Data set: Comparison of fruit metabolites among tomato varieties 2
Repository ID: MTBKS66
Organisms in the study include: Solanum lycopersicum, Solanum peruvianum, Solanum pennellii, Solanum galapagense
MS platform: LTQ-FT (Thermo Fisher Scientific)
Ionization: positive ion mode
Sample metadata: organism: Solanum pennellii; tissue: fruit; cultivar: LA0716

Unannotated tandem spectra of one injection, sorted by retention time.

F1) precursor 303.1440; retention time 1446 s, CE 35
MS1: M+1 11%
{285.1316|999; 215.1768|846; 127.0160|262; 155.0179|255; 109.0680|248; 197.0155|229}

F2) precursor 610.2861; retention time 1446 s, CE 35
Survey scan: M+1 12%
{449.2430|999; 398.2590|990; 448.2299|541; 397.2490|438; 578.2234|336; 366.2471|164; 195.1776|146; 437.2397|141; 369.2553|124; 365.3203|95; 436.1824|80; 368.1471|76; 236.2134|76; 592.3375|56; 196.1849|52; 593.2394|38; 435.1665|28; 337.2301|28; 225.1752|28; 349.2681|27; 302.1574|25; 237.2630|25; 301.2256|22; 224.2387|20}

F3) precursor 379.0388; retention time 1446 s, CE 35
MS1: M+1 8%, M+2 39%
{310.9707|999; 309.9796|338}

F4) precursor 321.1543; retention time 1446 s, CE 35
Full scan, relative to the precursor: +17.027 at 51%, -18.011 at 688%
{303.1355|999; 156.0076|360; 280.0471|178; 285.1429|166; 231.2022|146; 285.9946|144; 275.1194|143; 109.0245|130; 149.0822|125; 293.3244|115; 151.0251|113; 264.9859|108; 261.0065|106; 201.0964|96; 176.2053|93; 215.1824|90; 272.3321|77; 144.9099|67; 252.9902|67; 171.0946|66; 262.9012|64; 190.9940|61; 277.2023|52; 267.0312|50; 250.3124|50; 279.0086|43; 227.0644|35; 232.8849|34; 305.2079|31; 289.2648|28; 222.1779|23; 142.8406|23; 292.1014|23; 301.0346|21; 113.0310|21; 193.1342|20}

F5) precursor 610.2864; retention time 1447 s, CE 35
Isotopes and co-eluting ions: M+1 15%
{398.2697|999; 449.2110|995; 448.2202|494; 397.2193|451; 578.3554|342; 195.1323|176; 366.2543|157; 437.1245|105; 369.3072|101; 236.1787|85; 196.1837|72; 436.1519|70; 365.1959|61; 368.3110|57; 577.7103|54; 593.2005|46; 237.1987|45; 592.2495|41; 174.1747|36; 435.1785|25; 242.2249|22; 414.3557|20}

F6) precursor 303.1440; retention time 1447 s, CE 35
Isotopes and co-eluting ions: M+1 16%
{285.1553|999; 215.1657|988; 127.0745|316; 109.0433|290; 196.9958|211; 155.0457|210; 257.0524|60; 245.2756|51; 294.3224|45; 147.0990|41; 153.1610|34; 229.1733|31; 231.1460|24; 274.2133|23; 243.1268|21}

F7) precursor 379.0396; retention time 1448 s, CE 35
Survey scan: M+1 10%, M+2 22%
{310.9483|999; 309.9919|289}

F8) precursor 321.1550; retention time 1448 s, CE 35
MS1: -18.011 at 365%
{303.1225|999; 275.1297|879; 240.0609|555; 265.2683|410; 312.2836|403; 149.1492|272; 293.3276|269; 193.0065|263; 196.9494|185; 298.3076|170; 262.9903|103; 290.1714|97; 146.9628|94; 230.1606|89; 296.1356|86; 233.0475|80; 277.3466|71; 275.9223|70; 265.9435|69; 96.8985|67; 231.2132|65; 292.1464|62; 169.2154|54; 199.1549|52; 223.8144|51; 176.8686|43; 215.1804|42; 235.0808|39; 222.8267|38; 191.1161|38; 200.1052|34; 150.9527|34; 162.1633|31; 250.0181|31; 107.0375|28; 165.2102|23}

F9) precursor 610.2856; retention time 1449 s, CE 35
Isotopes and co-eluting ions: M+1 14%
{449.2435|999; 398.2896|948; 448.2493|481; 397.3346|455; 578.4094|296; 437.2856|134; 195.1054|130; 366.2498|106; 369.1780|97; 436.4062|82; 577.7403|81; 365.1838|64; 236.1153|56; 368.3937|43; 593.3349|42; 592.1991|40; 196.1566|38; 237.1901|34; 367.6614|31; 174.0577|30; 435.2862|27; 349.1866|21}

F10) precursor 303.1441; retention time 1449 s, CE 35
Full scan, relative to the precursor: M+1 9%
{285.1591|999; 215.0648|823; 109.1395|249; 127.0217|221; 155.0378|168; 197.0029|158; 147.0637|96; 257.1069|51; 245.1217|44; 177.0087|32; 259.0983|32; 96.9857|29; 233.0494|24; 229.1858|23}

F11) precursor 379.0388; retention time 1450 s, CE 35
{310.9540|999; 309.9723|327}

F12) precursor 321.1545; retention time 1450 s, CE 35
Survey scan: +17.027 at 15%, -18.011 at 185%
{303.1204|999; 240.2612|217; 293.1669|174; 265.2376|164; 156.1069|160; 275.2310|155; 276.9069|147; 214.9652|107; 285.0797|107; 197.1615|106; 289.2346|105; 261.1149|104; 149.1301|104; 243.0129|102; 231.2132|94; 95.0179|88; 304.2798|87; 292.0495|85; 231.9221|84; 299.2200|82; 155.1652|76; 205.0684|69; 211.0280|64; 258.0148|64; 234.0659|63; 279.8836|59; 147.1211|56; 270.2333|53; 273.2553|50; 177.0662|48; 159.0522|43; 305.3454|40; 193.1231|39; 271.2062|34; 257.1306|34; 209.8041|34}

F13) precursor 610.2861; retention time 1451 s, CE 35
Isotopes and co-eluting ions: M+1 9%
{398.2372|999; 449.2271|981; 397.1620|493; 448.1811|452; 578.2157|368; 195.0680|132; 437.1923|131; 366.2701|124; 369.2507|122; 236.2310|69; 365.2610|67; 196.1754|62; 237.2561|53; 592.2888|51; 593.3089|50; 436.1276|44; 368.2141|40; 435.1702|37; 337.2751|27; 434.2147|23; 192.1482|20; 348.3386|20}

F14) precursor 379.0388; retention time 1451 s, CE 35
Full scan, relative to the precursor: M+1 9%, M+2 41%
{310.9785|999; 309.9918|299}

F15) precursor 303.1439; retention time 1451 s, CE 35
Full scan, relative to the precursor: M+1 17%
{285.2281|999; 215.1207|811; 109.1014|292; 127.1219|272; 155.0062|251; 197.0108|180; 147.0215|108; 257.0963|50; 245.2195|48; 167.1368|25; 266.3181|25; 275.1811|25; 177.1210|23}

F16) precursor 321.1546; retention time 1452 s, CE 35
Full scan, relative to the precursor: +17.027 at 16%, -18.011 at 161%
{303.1419|999; 275.1253|357; 312.3611|209; 197.2152|168; 147.1049|158; 276.0873|154; 264.1400|154; 261.3040|141; 279.3394|134; 231.2410|129; 292.9404|124; 177.1219|116; 280.2085|114; 311.7534|103; 163.0777|103; 285.3218|101; 127.0747|100; 291.9597|94; 302.1020|93; 249.2067|90; 199.0968|77; 204.0923|77; 181.2160|76; 148.8442|61; 274.0171|59; 209.1864|55; 200.9514|53; 246.3083|44; 240.2795|39; 277.3431|38; 136.9050|37; 291.3142|36; 220.9892|35; 251.1869|34; 223.2087|34; 303.9134|33}

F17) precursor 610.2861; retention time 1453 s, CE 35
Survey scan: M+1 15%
{398.1923|999; 449.1874|905; 448.1906|503; 397.1971|466; 578.2730|328; 195.0477|160; 437.2387|122; 366.2476|117; 369.2859|110; 368.2696|79; 365.2456|76; 236.1283|66; 196.1150|52; 436.1881|51; 592.2091|43; 237.1645|41; 577.2590|40; 435.1887|31; 593.2687|27; 174.0814|25; 224.0993|25; 367.2981|22; 434.1642|21; 337.1627|20}

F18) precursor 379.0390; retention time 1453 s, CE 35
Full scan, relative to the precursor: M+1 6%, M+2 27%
{310.9598|999; 310.0466|387}

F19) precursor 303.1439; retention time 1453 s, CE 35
{285.0919|999; 215.1667|849; 109.1206|329; 127.0998|302; 155.1056|220; 196.9681|184; 245.1263|98; 259.1152|85; 147.1692|82; 257.1876|36; 275.1926|33; 97.1166|29; 229.1494|29; 183.1408|28; 233.0038|24; 177.0090|21}

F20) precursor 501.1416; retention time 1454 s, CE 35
{483.0883|999; 320.9799|56; 420.2214|51; 491.8369|42; 401.6974|33; 484.0794|27; 365.0795|20}

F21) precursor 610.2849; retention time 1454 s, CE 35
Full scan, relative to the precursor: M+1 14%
{398.2546|999; 449.2166|990; 448.2141|489; 397.2628|479; 578.4522|292; 366.1995|154; 195.1812|152; 437.1423|109; 577.8301|105; 368.1867|79; 365.2070|78; 369.2714|76; 236.2324|66; 196.1475|61; 592.3189|48; 436.2787|48; 593.2682|39; 237.2244|34; 174.2055|29; 367.1256|25; 399.2540|24; 414.2269|24}

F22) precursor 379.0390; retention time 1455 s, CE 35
{310.9375|999; 309.9489|316}

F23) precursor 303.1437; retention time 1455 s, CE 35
{285.0895|999; 215.0930|772; 127.0571|211; 109.0422|198; 155.0673|169; 197.1815|117; 245.0929|62; 177.2088|38; 166.2128|33; 257.0919|31; 267.1648|22}

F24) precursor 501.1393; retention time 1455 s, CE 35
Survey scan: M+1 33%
{483.1035|999; 420.2881|132; 457.1690|38; 321.1917|35; 335.3029|26; 325.3295|24; 331.1273|21; 455.1654|21}

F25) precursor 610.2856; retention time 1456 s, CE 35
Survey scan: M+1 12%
{449.2103|999; 398.2296|953; 448.1639|451; 397.2701|410; 578.3305|288; 195.1251|142; 437.1394|116; 366.2404|110; 369.2436|89; 365.2310|77; 436.1713|69; 368.2704|58; 236.2426|56; 196.1342|55; 592.2973|52; 435.2863|42; 577.5161|40; 237.2823|35; 593.3548|26; 174.1712|25; 381.2971|24; 224.2442|21; 337.2328|21}

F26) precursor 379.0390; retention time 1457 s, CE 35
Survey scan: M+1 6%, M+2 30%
{310.9937|999; 310.0088|286}

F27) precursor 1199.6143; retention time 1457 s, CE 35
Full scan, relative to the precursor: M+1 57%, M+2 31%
{934.9805|999; 850.3151|711; 456.3025|676; 854.4789|445; 837.3784|426; 1181.7979|375; 891.0042|324; 985.1096|297; 1035.2830|199}

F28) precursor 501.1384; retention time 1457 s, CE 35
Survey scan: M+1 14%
{483.0534|999; 420.1646|82; 320.9875|55; 456.7524|50; 403.3756|47; 492.1776|35; 411.4265|33; 427.0678|31; 387.7908|28; 470.9703|27; 436.2905|25}

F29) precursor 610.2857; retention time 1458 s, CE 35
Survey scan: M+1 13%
{449.2565|999; 398.2814|919; 448.2393|502; 397.2628|483; 578.2360|447; 366.3030|145; 195.0930|127; 437.2224|121; 369.2828|85; 236.1881|80; 368.2444|77; 436.2444|61; 196.1589|52; 365.1887|45; 237.2627|40; 471.3058|36; 593.2134|36; 592.2575|34; 174.1888|30; 577.1650|27; 434.2939|26; 435.4113|26; 367.2421|25; 224.2574|23; 242.1599|23; 380.2513|21}

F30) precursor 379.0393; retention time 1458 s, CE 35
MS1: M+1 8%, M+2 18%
{310.9896|999; 309.9838|320}

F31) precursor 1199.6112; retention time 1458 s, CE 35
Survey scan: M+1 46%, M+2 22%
{1036.7058|999; 1137.3135|714; 1163.0725|376; 723.4402|336; 1037.4855|228}

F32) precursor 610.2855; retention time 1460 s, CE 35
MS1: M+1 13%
{398.1948|999; 449.1963|904; 448.1652|467; 397.1946|444; 578.2262|340; 437.2280|142; 195.1268|139; 366.3060|123; 369.3124|82; 365.2713|72; 196.0806|68; 368.3388|63; 471.3398|63; 436.2045|53; 236.2153|45; 593.3674|44; 435.3846|42; 237.2372|39; 405.2728|27; 592.2679|22; 354.2355|21; 560.9534|21}

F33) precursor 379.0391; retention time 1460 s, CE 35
{310.9378|999; 309.9292|299}

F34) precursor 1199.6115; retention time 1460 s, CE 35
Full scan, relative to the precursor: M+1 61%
{1017.3381|999; 1167.5317|989; 833.1600|346; 1110.5250|335; 944.2428|256; 581.4407|230; 829.9127|171; 1134.0557|165; 1037.0670|159}

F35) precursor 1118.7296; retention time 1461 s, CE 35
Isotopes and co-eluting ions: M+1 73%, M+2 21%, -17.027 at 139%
{1028.7483|999; 1058.1360|875; 1085.9512|842; 956.4556|792; 682.4156|514; 458.0864|510; 1100.7708|506; 662.4879|118}

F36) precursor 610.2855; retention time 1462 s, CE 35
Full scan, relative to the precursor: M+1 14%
{398.2958|999; 449.2247|977; 448.2128|494; 397.2273|430; 578.3046|347; 195.1489|162; 437.1818|133; 366.2014|105; 436.2554|89; 365.1974|84; 196.1902|70; 369.2581|69; 471.3326|58; 368.3727|57; 236.1919|56; 237.1685|43; 592.2368|43; 593.3749|34; 435.4691|31; 337.1727|30; 414.2610|26; 434.2419|26; 174.2065|20; 577.3586|20}

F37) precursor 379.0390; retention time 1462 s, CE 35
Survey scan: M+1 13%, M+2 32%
{310.9308|999; 309.9242|283}

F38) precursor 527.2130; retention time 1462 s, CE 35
{509.2687|999; 414.3222|788; 508.5558|329; 491.3989|243; 429.7923|212; 514.9842|197; 408.0391|193; 451.0698|181; 430.8451|178; 438.9802|175; 477.4290|166; 490.3660|162; 455.9383|159; 488.8178|154; 365.1773|148; 271.3034|138; 459.8201|128; 366.7928|117; 467.5275|116; 361.1118|112; 482.5009|112; 397.2554|110; 327.4060|109; 416.6867|107; 455.2306|98; 405.4802|95; 511.0644|95; 494.4662|94; 314.8289|94; 461.8048|87; 457.4917|85; 294.8766|84; 436.9212|82; 420.2809|81; 317.1456|79; 499.3617|77}

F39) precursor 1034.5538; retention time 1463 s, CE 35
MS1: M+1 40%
{1016.5265|999; 416.4153|76; 902.5133|62; 578.4886|48; 398.3667|39; 872.5593|31}

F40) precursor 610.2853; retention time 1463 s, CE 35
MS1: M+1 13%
{398.2487|999; 449.2120|973; 448.1971|481; 397.2582|439; 578.3751|336; 195.0435|154; 366.2636|119; 437.2069|114; 369.3517|98; 365.2802|92; 436.1677|85; 236.2190|68; 471.2090|59; 368.2704|55; 196.1923|51; 577.4233|45; 237.1844|41; 592.2917|39; 593.2527|36; 435.2750|34; 434.4651|23; 224.2115|23; 174.2228|22; 348.1713|21}
